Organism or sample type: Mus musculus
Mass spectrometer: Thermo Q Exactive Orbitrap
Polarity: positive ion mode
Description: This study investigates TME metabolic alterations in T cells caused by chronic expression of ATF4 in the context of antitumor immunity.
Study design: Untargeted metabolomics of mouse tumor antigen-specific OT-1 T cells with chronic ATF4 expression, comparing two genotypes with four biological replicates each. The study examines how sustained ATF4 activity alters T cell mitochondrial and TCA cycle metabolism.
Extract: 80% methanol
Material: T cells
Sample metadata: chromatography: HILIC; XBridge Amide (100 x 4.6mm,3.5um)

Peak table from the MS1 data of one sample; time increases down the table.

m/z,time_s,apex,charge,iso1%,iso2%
225.072,154,3.6e4,-,-,-
200.023,154,3.4e4,-,-,-
222.005,154,3.3e4,-,-,-
224.185,154,2.6e4,-,-,-
272.185,154,2.2e4,-,-,-
186.087,154,1.9e4,-,-,-
132.123,154,1.9e4,-,-,-
118.082,156,8.4e4,-,-,-
132.061,156,3.1e4,-,-,-
172.075,156,2.0e4,-,-,-
262.977,156,2.0e4,-,-,-
81.047,158,3.3e4,-,-,-
146.129,158,2.8e4,-,-,-
118.093,158,2.3e4,-,-,-
190.086,158,1.9e4,-,-,-
168.113,158,1.8e4,-,-,-
551.209,159,1.5e5,-,-,-
535.234,159,1.3e5,-,-,-
174.132,159,5.5e4,-,-,-
533.350,161,2.4e5,1,31,-
591.402,161,1.6e5,1,32,-
497.278,161,1.3e5,1,35,-
658.324,161,4.2e4,-,-,-
106.068,161,1.9e4,-,-,-
168.123,163,2.5e4,-,-,-
172.108,163,2.4e4,-,-,-
233.128,163,2.2e4,-,-,-
417.126,164,3.2e4,-,-,-
387.136,166,5.9e4,-,-,-
508.318,166,4.6e4,-,-,-
132.097,168,3.1e5,-,-,-
416.267,168,1.1e5,-,-,-
118.083,168,8.5e4,-,-,-
403.110,168,7.5e4,-,-,-
672.341,168,6.6e4,-,-,-
389.094,168,6.6e4,-,-,-
373.120,168,5.3e4,-,-,-
159.100,168,2.0e4,-,-,-
190.118,168,1.7e4,-,-,-
460.293,169,9.3e4,-,-,-
216.122,169,2.0e4,-,-,-
289.186,173,3.1e4,-,-,-
114.103,173,2.1e4,-,-,-
204.123,173,2.0e4,-,-,-
185.165,173,1.7e4,-,-,-
637.302,175,4.9e5,1,39,-
72.702,175,4.4e5,-,-,-
695.356,175,4.2e5,1,43,11
659.286,175,1.2e5,1,41,-
628.193,175,6.0e4,-,-,-
700.311,175,5.3e4,-,-,-
261.123,175,3.2e4,-,-,-
272.185,175,1.9e4,-,-,-
72.701,176,1.4e5,-,-,-
704.330,176,7.7e4,-,-,-
721.505,178,1.5e5,1,49,-
538.444,180,4.3e5,-,-,-
392.254,181,4.0e5,-,-,-
209.153,181,3.7e5,-,-,-
430.244,181,3.5e5,-,-,-
441.788,181,3.3e5,-,-,-
408.307,181,3.0e5,-,-,-
339.202,181,2.8e5,-,-,-
355.368,181,2.5e5,-,-,-
326.305,181,2.0e5,-,-,-
191.143,181,1.6e5,-,-,-
173.132,181,1.6e5,-,-,-
198.185,181,1.5e5,-,-,-
510.488,181,1.5e5,-,-,-
354.336,183,4.3e5,-,-,-
393.236,183,3.6e5,-,-,-
291.193,183,2.9e5,-,-,-
537.535,183,2.4e5,1,33,-
421.316,183,2.3e5,-,-,-
613.438,183,1.9e5,-,-,-
520.507,183,1.8e5,-,-,-
272.222,183,1.4e5,-,-,-
449.348,183,9.4e4,-,-,-
85.502,185,4.3e5,-,-,-
361.232,185,3.7e5,-,-,-
394.352,185,3.1e5,-,-,-
350.327,185,2.3e5,-,-,-
98.571,185,2.2e5,-,-,-
368.316,185,1.9e5,-,-,-
61.040,185,1.8e5,-,-,-
131.081,185,1.7e5,-,-,-
85.615,185,1.7e5,-,-,-
465.306,185,1.7e5,-,-,-
87.718,185,1.5e5,-,-,-
87.716,185,1.3e5,-,-,-
242.150,185,1.2e5,-,-,-
81.044,185,1.0e5,-,-,-
576.475,185,9.6e4,-,-,-
792.572,185,9.2e4,-,-,-
94.064,185,8.2e4,-,-,-
407.301,186,4.4e5,-,-,-
380.337,186,3.5e5,-,-,-
424.364,186,2.5e5,-,-,-
566.550,186,1.6e5,-,-,-
393.203,186,1.6e5,-,-,-
